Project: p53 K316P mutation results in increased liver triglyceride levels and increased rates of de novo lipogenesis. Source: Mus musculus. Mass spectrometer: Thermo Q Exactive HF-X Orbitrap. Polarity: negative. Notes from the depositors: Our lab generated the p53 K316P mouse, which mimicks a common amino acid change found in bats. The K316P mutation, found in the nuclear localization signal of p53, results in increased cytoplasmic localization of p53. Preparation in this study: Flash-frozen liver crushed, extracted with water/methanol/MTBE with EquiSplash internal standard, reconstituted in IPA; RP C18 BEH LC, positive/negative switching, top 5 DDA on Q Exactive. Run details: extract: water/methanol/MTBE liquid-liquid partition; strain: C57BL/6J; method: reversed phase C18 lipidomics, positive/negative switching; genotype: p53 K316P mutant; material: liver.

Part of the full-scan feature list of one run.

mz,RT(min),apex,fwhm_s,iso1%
218.7470,3.32,3.7e5,24,-
292.9841,3.32,1.1e5,14,-
508.3321,3.34,1.8e5,18,-
281.2488,3.36,4.7e5,13,-
254.9865,3.36,1.7e5,76,-
380.9971,3.36,1.3e5,10,-
346.9938,3.36,1.2e5,21,-
377.0044,3.36,9.5e4,19,-
259.0172,3.38,8.2e5,198,-
481.2583,3.38,2.8e5,20,-
454.0358,3.38,1.5e5,5,-
1666.9630,3.38,1.2e5,19,-
423.0076,3.38,1.2e5,29,-
608.3194,3.40,5.9e5,17,27
580.2349,3.40,5.2e5,20,-
1103.6516,3.40,3.9e5,8,73
640.2561,3.40,3.2e5,20,-
1061.6803,3.40,2.8e5,10,-
540.0915,3.40,2.6e5,19,-
708.2435,3.40,2.6e5,20,-
540.5592,3.40,2.3e5,14,-
676.3066,3.40,1.9e5,17,-
1265.9815,3.40,1.8e5,73,-
528.3104,3.40,1.6e5,15,-
492.9911,3.40,1.4e5,11,-
331.0221,3.40,1.3e5,40,-
373.0103,3.40,1.2e5,34,-
379.0006,3.40,1.1e5,36,-
466.9948,3.40,9.1e4,14,-
947.6113,3.43,4.0e5,7,-
1530.9933,3.43,3.2e5,6,145
564.3451,3.43,2.3e5,10,-
776.2312,3.43,2.3e5,17,-
557.3216,3.43,2.3e5,20,-
685.2546,3.43,2.1e5,6,70
625.2328,3.45,1.4e5,17,-
257.0044,3.45,1.4e5,45,-
1068.7247,3.45,1.4e5,11,-
1135.5878,3.45,1.3e5,8,-
355.0000,3.45,9.8e4,10,-
671.2689,3.50,7.7e5,10,36
698.2874,3.50,2.7e5,24,-
218.7423,3.50,1.5e5,9,-
331.0004,3.50,1.1e5,11,-
216.9890,3.52,1.5e5,23,-
1075.0726,3.52,1.1e5,31,-
425.2586,3.52,1.1e5,19,-
340.2034,3.52,9.2e4,5,-
288.2928,3.54,3.3e5,19,-
218.7488,3.54,2.3e5,9,-
893.0418,3.54,1.6e5,44,-
267.1441,3.54,1.1e5,36,-
292.9838,3.54,8.0e4,16,-
592.3633,3.57,1.7e5,22,-
302.2064,3.57,1.7e5,6,-
572.3851,3.57,1.3e5,18,-
510.2372,3.57,8.6e4,7,-
451.0014,3.59,1.0e5,61,-
433.0105,3.59,8.5e4,21,-
259.0004,3.59,7.3e4,12,-
520.2666,3.61,2.3e5,18,-
552.2039,3.61,2.2e5,15,-
431.0126,3.61,9.7e4,12,-
365.0043,3.61,9.1e4,38,-
401.0042,3.61,8.3e4,47,-
864.5366,3.63,1.4e5,15,-
304.9836,3.63,1.1e5,49,-
302.0308,3.63,1.1e5,18,-
452.9988,3.63,9.2e4,16,-
324.9908,3.63,8.7e4,18,-
509.0050,3.63,8.6e4,15,-
455.0137,3.66,1.3e5,28,-
314.9875,3.66,1.1e5,9,-
204.9890,3.66,9.5e4,17,-
397.0102,3.66,8.1e4,15,-
445.0101,3.66,7.6e4,7,-
283.0007,3.68,8.4e4,15,-
383.0140,3.68,6.9e4,11,-
553.3257,3.70,1.9e5,12,-
457.0105,3.70,1.1e5,21,-
290.9867,3.70,9.9e4,16,-
416.9975,3.70,9.2e4,9,-
465.0174,3.70,7.4e4,11,-
484.3319,3.73,3.8e5,12,-
585.2633,3.73,2.1e5,10,-
653.5121,3.73,1.1e5,12,-
501.0170,3.73,1.0e5,12,-
683.0443,3.73,1.0e5,12,-
276.9913,3.73,9.8e4,13,-
432.9922,3.73,9.4e4,19,-
471.0077,3.73,9.1e4,9,-
1228.8302,3.73,8.8e4,22,-
487.0206,3.73,8.4e4,15,-
578.2193,3.75,1.4e5,14,-
473.0043,3.75,1.3e5,42,-
264.9906,3.75,1.1e5,10,-
415.0014,3.75,1.0e5,28,-
467.0137,3.75,8.9e4,29,-
347.0123,3.75,8.7e4,19,-
511.0010,3.75,7.8e4,28,-
